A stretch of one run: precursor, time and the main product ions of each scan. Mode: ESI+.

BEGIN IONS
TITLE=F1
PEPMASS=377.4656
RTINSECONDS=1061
133.0748 9
155.1052 10
156.8973 12
159.0205 9
183.1559 26
194.9844 34
197.1733 10
199.1119 12
210.1497 7
227.0883 20
237.0576 13
239.0932 14
240.1632 7
251.1939 54
252.2458 14
253.0634 7
265.0344 9
269.1704 19
277.1089 9
283.1391 9
283.3268 11
293.1470 100
294.1139 10
297.2149 15
307.2091 9
308.8425 8
316.2761 10
319.1277 14
321.2008 10
349.2058 7
355.7225 8
359.0855 15
360.6781 8
363.3349 7
369.1159 9
372.7720 7
END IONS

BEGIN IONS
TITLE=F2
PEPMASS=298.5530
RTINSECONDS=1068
171.2047 7
174.9280 84
194.9904 40
215.0844 21
218.8642 16
226.0523 39
237.9912 100
238.9500 3
247.2405 8
274.7397 8
279.8489 83
280.0931 55
287.8033 49
END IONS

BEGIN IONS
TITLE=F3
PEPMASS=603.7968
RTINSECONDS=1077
214.1469 17
265.2407 100
266.2370 19
297.1670 23
325.1168 31
339.2467 52
403.3577 34
453.8474 34
456.0685 17
478.3442 20
483.1570 20
499.4280 19
506.0237 18
510.9905 17
523.3356 17
529.4302 67
538.4598 17
552.8661 20
557.9593 22
560.8066 29
561.1542 21
561.8419 27
563.3558 17
564.1172 22
579.2465 20
579.7748 35
582.3446 17
584.5328 18
584.8457 20
585.5276 69
586.3947 52
589.0813 34
593.5844 19
597.3721 32
601.0485 20
601.4464 23
END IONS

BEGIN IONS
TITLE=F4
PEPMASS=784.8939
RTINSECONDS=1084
445.7091 21
504.2999 18
506.3342 19
522.3866 23
526.1792 30
595.2512 18
597.0875 16
599.2736 16
615.8657 15
649.8969 22
652.3438 23
658.4283 26
667.1879 20
684.5237 19
690.5216 17
704.4378 43
705.5488 46
720.7503 19
723.6836 18
725.2731 18
738.3251 19
739.3481 36
740.3245 17
741.9862 20
742.8363 23
744.1152 17
747.7092 19
749.9923 17
763.2410 22
764.4266 18
765.3609 100
766.0464 28
767.6168 22
780.5848 28
782.4914 22
782.7359 26
END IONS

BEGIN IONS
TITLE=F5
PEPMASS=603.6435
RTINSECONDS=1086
177.0589 47
238.0844 30
250.9906 34
265.2515 100
278.2407 24
285.3219 24
292.9615 33
293.3670 38
321.2958 24
328.0841 28
385.1414 35
434.2094 28
464.4943 26
485.1158 29
517.3788 37
523.1552 33
529.4404 29
531.0443 31
531.4607 26
544.0530 37
546.5100 38
547.8325 25
556.9098 26
557.4648 32
558.4009 50
562.8840 54
567.2810 42
569.2860 46
577.7278 27
579.9323 31
584.5015 39
584.9961 34
586.2747 24
586.5807 31
587.2277 50
594.8032 36
END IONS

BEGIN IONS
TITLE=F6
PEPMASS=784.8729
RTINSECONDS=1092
226.9777 68
301.7714 42
393.2405 66
394.0853 59
395.3662 42
449.2239 54
496.3061 43
522.4705 65
531.5220 49
585.6519 59
595.2101 67
603.4324 47
622.0533 62
625.1786 48
627.2009 56
645.2121 43
651.3345 62
661.6780 69
682.9904 42
686.1469 67
701.4932 61
704.3347 82
710.2094 59
734.6779 47
738.0654 79
738.5914 56
744.4606 60
752.6474 46
752.9341 52
755.2727 45
763.3462 54
764.4654 51
765.0685 56
765.5904 100
767.3710 43
772.3533 53
END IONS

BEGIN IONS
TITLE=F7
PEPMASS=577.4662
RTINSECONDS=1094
267.0532 61
283.3120 55
294.9907 60
307.0219 75
308.8969 75
314.2093 66
326.1155 57
405.0369 68
464.0051 65
485.9287 90
497.0532 54
499.0219 67
500.3674 67
518.4467 87
519.5220 99
521.3030 53
532.1215 53
536.7692 69
538.3345 55
539.8461 94
541.7104 63
542.9097 57
543.3902 60
548.2415 100
554.4985 54
554.9503 61
555.5681 75
556.0246 68
557.0625 59
558.5004 69
560.2620 52
561.0059 65
561.3689 71
562.9963 54
563.6035 71
568.8978 52
END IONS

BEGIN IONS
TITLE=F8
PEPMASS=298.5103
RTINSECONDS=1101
134.1155 10
153.1454 3
154.0819 13
172.9987 12
179.2095 5
179.9969 71
181.9899 6
197.9005 11
198.0923 6
200.1555 12
210.0219 15
226.9909 5
237.0505 18
240.9905 5
249.0530 5
255.1727 14
256.9305 17
263.2407 6
273.7305 31
273.8632 11
279.0184 15
280.0330 100
280.9938 10
282.8973 12
283.1277 6
295.3019 3
END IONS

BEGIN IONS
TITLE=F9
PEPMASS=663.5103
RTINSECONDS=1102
218.0801 5
336.1337 10
337.0896 4
403.1210 2
449.2090 11
450.1759 5
484.3412 3
490.1444 3
495.2372 12
495.7448 2
496.2491 11
523.3348 3
539.2032 3
543.3027 100
544.3605 23
545.3030 10
549.1611 10
549.3983 5
550.2880 7
551.2714 39
552.2020 12
552.4445 3
553.3497 2
559.3601 4
580.8746 3
583.3713 2
593.9806 4
607.3207 40
608.2990 15
616.5842 2
618.2622 2
629.4331 3
635.2040 3
644.5081 3
647.2993 3
648.3807 6
END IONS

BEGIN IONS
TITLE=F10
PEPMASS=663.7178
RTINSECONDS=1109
287.0787 2
336.1119 14
337.0899 7
354.3036 3
449.2084 13
495.1713 6
495.3617 2
496.2686 8
502.3197 2
515.0498 2
543.3357 100
543.5035 7
544.3094 27
545.2695 7
549.3298 15
550.2552 7
551.2473 39
552.2971 20
559.2452 5
565.3971 4
581.5427 3
583.2653 3
583.4435 3
588.3054 2
601.7213 5
605.5203 3
607.3094 40
607.4854 7
608.3561 6
610.4215 2
616.4784 3
617.3881 5
634.8343 4
646.4694 3
647.4556 11
648.2791 4
END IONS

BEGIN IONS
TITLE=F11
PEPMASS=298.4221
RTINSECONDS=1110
109.0845 12
147.9592 13
149.1155 11
153.0095 12
179.8676 31
180.1477 12
197.8705 9
199.8415 14
200.0513 22
207.1154 13
221.0945 19
228.2407 12
240.9293 25
242.2719 17
245.1678 11
252.0222 10
255.1080 10
260.2100 19
263.0220 18
263.3049 17
268.1951 13
268.9708 11
273.7033 33
274.8259 32
275.6955 10
279.1394 11
280.0822 100
280.9590 14
281.9905 12
285.2719 18
END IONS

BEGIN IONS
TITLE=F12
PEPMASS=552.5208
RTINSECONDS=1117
359.8441 9
361.8947 100
362.7993 20
455.2274 15
473.1138 9
473.3730 7
475.1205 10
478.9886 10
489.2928 17
490.2146 10
490.5224 8
490.8687 16
491.1462 19
492.0240 11
492.2676 14
492.4574 8
492.6802 9
493.1964 25
493.6970 18
493.9318 7
494.1485 10
495.0334 18
495.2844 11
495.5109 16
495.7486 8
497.0838 13
497.8044 13
498.1643 11
500.7481 7
504.1779 7
513.5664 7
522.3010 6
522.9525 10
523.8235 17
534.1598 9
534.3925 7
END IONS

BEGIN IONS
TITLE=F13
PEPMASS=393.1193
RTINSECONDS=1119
149.0349 26
167.0313 12
197.1052 9
201.1220 7
209.1068 7
210.8656 8
224.2146 18
240.1273 8
249.1152 8
251.1944 16
267.2191 15
268.1556 100
268.9995 9
279.0241 11
283.3352 8
294.1469 7
322.2493 12
323.1985 10
335.2708 22
351.0830 13
352.0049 11
364.9591 11
367.9483 10
368.1949 8
371.1279 8
373.0218 11
375.1079 23
375.3576 9
376.2133 37
376.4020 14
376.8052 10
377.8091 8
380.6796 8
383.4447 8
384.3970 14
390.7623 9
END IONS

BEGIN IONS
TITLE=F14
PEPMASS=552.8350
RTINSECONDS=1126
361.8783 100
362.8871 8
455.1680 7
473.0206 9
475.6937 8
476.4315 7
489.5995 14
490.4178 7
490.7760 13
491.0779 8
491.3700 11
491.9295 27
492.3055 19
492.8733 12
493.0502 7
493.3033 17
494.3665 13
494.6751 9
495.1339 13
495.4729 7
496.0409 8
496.2590 8
496.5126 15
497.2568 8
498.3516 6
504.8070 6
506.6826 7
511.0075 8
515.8513 7
522.5771 7
522.9552 16
523.2998 24
523.8029 23
524.2950 7
534.2329 15
537.2225 9
END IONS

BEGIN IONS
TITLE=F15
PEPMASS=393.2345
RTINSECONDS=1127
134.1777 13
149.0455 10
149.9749 13
207.0022 9
239.1112 10
241.0658 11
249.1414 10
251.0978 32
253.0220 12
265.1959 14
266.1039 8
267.0402 24
268.1105 100
269.1634 33
278.8140 7
279.0696 17
281.2095 7
308.1796 8
309.1304 12
322.0536 9
323.2045 22
332.9283 11
334.0690 11
335.2772 21
352.3246 9
364.9365 25
365.9063 8
366.9940 8
368.1217 9
371.4503 16
374.2722 22
375.3379 8
376.1758 22
376.3943 13
376.7696 9
377.2315 9
END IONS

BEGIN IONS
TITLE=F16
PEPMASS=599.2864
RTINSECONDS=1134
332.0523 23
337.9282 22
340.8092 30
414.0228 22
445.2415 29
460.7205 34
467.2246 69
477.1473 42
483.3030 22
495.3971 32
499.8440 25
525.6451 25
532.0565 58
533.8971 21
537.9974 34
538.5447 28
538.9603 21
542.6725 23
545.9596 22
547.9595 30
549.6799 25
551.6078 37
553.3057 34
553.9695 21
555.9622 23
558.1198 36
570.5322 26
571.3970 22
572.7694 33
574.9897 100
575.1373 31
576.8632 38
578.3593 31
579.6929 25
582.6467 25
593.3405 45
END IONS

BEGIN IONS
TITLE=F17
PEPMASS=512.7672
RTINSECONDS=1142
375.0228 18
453.0532 24
455.1212 18
464.8673 16
467.6519 24
471.2897 21
473.1490 18
478.2132 24
485.8421 33
486.2983 32
486.5854 19
486.8315 18
487.2401 17
487.4518 18
488.0239 17
489.3842 22
489.7749 33
490.4020 37
490.9935 51
491.5852 25
491.7708 23
492.0982 23
492.7092 33
493.9358 28
495.3327 29
496.6685 16
502.9576 22
503.8706 16
504.1979 17
505.3989 57
506.1513 17
506.4567 27
506.9857 17
508.7027 22
509.4482 29
511.1948 100
END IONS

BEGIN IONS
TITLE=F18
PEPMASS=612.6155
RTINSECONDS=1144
197.0531 49
227.7694 21
362.8341 21
392.1800 43
441.9118 17
466.9594 27
476.7744 10
541.4279 19
542.5842 43
547.4846 26
547.8970 42
549.0217 39
552.7248 100
554.4277 27
565.7477 35
566.7133 42
566.8801 18
569.9593 49
571.8689 37
572.6469 43
573.5226 75
574.0533 35
575.2102 59
580.3652 16
583.1773 12
587.6451 12
591.4282 79
594.9592 20
595.1882 18
603.1148 9
END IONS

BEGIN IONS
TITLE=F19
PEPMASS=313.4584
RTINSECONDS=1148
109.0536 29
137.1746 6
145.1422 10
185.1733 7
187.1468 35
191.1741 5
199.1768 15
211.0122 22
217.0844 73
220.8342 32
227.1466 9
227.9597 23
238.1781 24
238.8658 100
239.1520 83
255.9263 17
257.0417 4
264.1155 68
267.1464 12
268.0529 56
280.0536 39
285.2410 41
295.2130 99
302.9593 62
END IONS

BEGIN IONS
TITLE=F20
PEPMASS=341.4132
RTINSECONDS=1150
121.1139 11
125.0841 15
135.0524 13
138.0845 27
141.9902 17
148.0215 37
149.0716 41
163.1099 30
167.1155 24
177.1665 35
189.0274 34
189.1842 18
193.0533 20
219.1147 18
236.1779 22
241.1467 11
249.1154 45
263.1157 22
267.0905 20
267.2478 12
268.2404 16
271.1862 42
277.1472 18
280.2405 14
285.1467 14
298.0220 29
300.8338 16
311.8342 18
312.0893 23
313.8356 12
319.1781 49
322.1137 100
323.3030 14
323.9918 24
325.1779 42
327.9273 16
END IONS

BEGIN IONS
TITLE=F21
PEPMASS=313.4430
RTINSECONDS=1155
101.0843 26
120.9846 7
131.1397 24
135.0840 25
137.0550 43
149.0840 32
154.1153 10
170.9893 10
181.1724 5
184.9595 13
188.9897 6
197.0199 7
199.9283 30
200.9901 19
207.0556 100
220.2404 33
229.0516 6
231.0217 35
239.0531 15
267.9586 16
270.1450 6
285.1780 23
289.7407 11
295.1626 72
296.2580 7
296.8641 7
310.2247 34
END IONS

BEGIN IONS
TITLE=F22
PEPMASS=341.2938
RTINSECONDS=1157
109.0536 26
117.0994 42
121.1141 8
123.0672 100
126.1462 12
139.0518 35
145.0778 13
147.0812 28
151.9578 14
153.0533 16
160.9907 27
163.1772 33
189.1749 6
193.9864 7
201.2135 51
208.9905 53
215.1471 75
243.1160 31
257.1433 4
263.1785 33
263.9272 8
265.1779 28
266.9907 65
271.2090 39
281.9891 16
285.2405 57
295.0829 9
297.1150 37
306.1729 6
312.3321 84
312.6865 13
313.1151 20
321.3658 35
322.0524 8
323.0729 4
337.0851 25
END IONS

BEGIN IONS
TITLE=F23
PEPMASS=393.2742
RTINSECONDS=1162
116.0836 7
199.0393 11
211.1406 11
216.1780 14
219.1152 5
226.9281 16
231.1402 9
235.2096 6
249.0845 7
251.2406 8
252.0846 6
265.1155 15
267.1451 8
268.1040 100
269.0560 17
281.2400 6
289.1779 7
299.2400 6
304.2093 8
322.3670 6
325.1467 11
331.7092 6
331.9360 4
335.1398 35
337.9279 8
347.8788 4
348.4305 7
364.8477 10
365.1188 10
373.1688 17
374.0103 13
376.1354 6
376.3740 5
378.9593 5
386.7337 8
390.7720 4
END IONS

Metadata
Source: Fungi
Acquired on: amaZon X
Preparation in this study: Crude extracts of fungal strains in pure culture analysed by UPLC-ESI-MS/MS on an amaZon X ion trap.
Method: UPLC-ESI-MS/MS, amaZon X
Setting: root endosphere isolate
Material: crude extract of pure fungal culture
Project: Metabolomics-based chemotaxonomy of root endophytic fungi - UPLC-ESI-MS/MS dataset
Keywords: Endophytes, Fungi
